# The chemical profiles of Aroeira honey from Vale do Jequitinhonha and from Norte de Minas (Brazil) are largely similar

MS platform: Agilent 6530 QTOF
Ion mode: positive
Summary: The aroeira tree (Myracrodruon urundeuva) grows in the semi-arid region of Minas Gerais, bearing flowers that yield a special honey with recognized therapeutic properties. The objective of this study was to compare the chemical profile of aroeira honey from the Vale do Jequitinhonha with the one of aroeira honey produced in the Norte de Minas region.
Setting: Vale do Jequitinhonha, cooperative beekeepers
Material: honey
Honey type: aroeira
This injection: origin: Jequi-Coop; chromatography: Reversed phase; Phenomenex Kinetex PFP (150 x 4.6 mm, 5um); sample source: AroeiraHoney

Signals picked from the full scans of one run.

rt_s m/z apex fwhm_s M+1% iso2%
188 202.107 1.1e3 7 - -
188 144.069 1.1e3 5 - -
188 261.032 1.1e3 8 - -
188 245.121 2.4e3 9 - -
188 242.064 2.0e3 3 - -
188 437.130 1.1e3 6 - -
188 291.108 1.1e3 5 - -
189 198.113 2.2e3 9 - -
189 254.995 1.8e3 23 - -
189 160.097 1.5e3 10 - -
189 156.958 1.2e3 8 - -
189 174.990 1.3e3 10 - -
189 122.969 1.2e3 10 - -
190 161.066 3.5e3 10 - -
190 142.948 1.6e3 14 - -
190 128.106 1.4e3 5 - -
191 142.995 1.1e3 18 - -
191 126.969 1.4e3 25 - -
191 196.953 1.2e3 7 - -
192 128.108 1.7e3 11 - -
192 200.128 1.6e3 4 - -
192 259.084 1.1e3 6 - -
192 303.118 1.7e3 4 - -
192 297.238 1.3e3 10 - -
192 100.957 1.2e3 16 - -
192 207.032 1.2e3 8 - -
192 171.021 1.1e3 5 - -
193 332.968 1.7e3 17 - -
193 182.035 1.4e3 8 - -
193 305.123 2.0e3 5 - -
193 110.071 1.7e3 10 - -
193 125.070 1.1e3 20 - -
194 162.077 2.8e3 4 - -
194 292.148 1.6e3 6 - -
194 178.098 1.3e3 16 - -
194 394.171 1.3e3 8 - -
194 361.197 1.2e3 5 - -
194 185.042 1.2e3 5 - -
194 140.986 1.7e3 5 - -
194 287.073 1.6e3 4 - -
194 273.110 1.3e3 8 - -
194 284.996 1.2e3 13 - -
194 291.112 1.1e3 5 - -
195 273.105 1.7e3 10 - -
195 144.982 1.6e3 8 - -
195 479.047 1.1e3 8 - -
195 349.108 1.6e3 5 - -
195 141.004 1.3e3 6 - -
195 128.986 1.1e3 6 - -
196 246.133 1.9e3 5 - -
196 382.148 1.7e3 20 - -
196 178.101 1.4e3 4 - -
196 110.068 1.2e3 4 - -
196 204.084 1.1e3 5 - -
196 159.023 1.1e3 15 - -
196 287.078 1.1e3 4 - -
196 152.984 2.4e3 13 - -
196 203.102 1.1e3 5 - -
198 122.097 2.3e3 10 - -
198 190.143 1.2e3 4 - -
198 297.240 1.2e3 5 - -
198 207.031 1.1e3 19 - -
199 261.095 4.8e3 4 - -
199 198.970 1.2e3 5 - -
200 186.968 1.3e3 19 - -
200 152.069 1.4e3 4 - -
200 273.106 1.3e3 9 - -
200 217.069 1.2e3 17 - -
200 132.102 1.2e3 18 - -
201 464.374 3.6e3 3 28 -
201 274.139 2.2e3 7 - -
201 196.951 1.5e3 6 - -
201 142.087 1.3e3 8 - -
201 234.147 2.2e3 10 - -
201 167.033 1.1e3 17 - -
202 286.090 1.5e3 4 - -
202 115.042 1.3e3 4 - -
202 243.085 1.2e3 4 - -
202 137.071 1.2e3 6 - -
202 175.920 1.2e3 11 - -
202 186.112 2.5e3 3 - -
202 424.182 2.3e3 4 - -
203 182.081 4.9e3 3 - -
203 442.192 4.8e3 3 - -
203 407.117 4.7e3 3 - -
203 294.103 4.6e3 4 - -
203 140.108 3.0e3 3 - -
203 165.067 3.0e3 4 - -
203 292.149 2.7e3 4 - -
203 116.107 2.3e3 5 - -
203 344.134 1.7e3 3 - -
203 114.091 1.5e3 5 - -
203 109.075 1.4e3 5 - -
203 310.140 1.4e3 3 - -
203 136.076 1.3e3 5 - -
203 219.017 1.3e3 10 - -
203 146.117 1.3e3 3 - -
203 122.060 1.2e3 4 - -
203 290.161 4.4e3 3 - -
203 303.070 4.3e3 3 - -
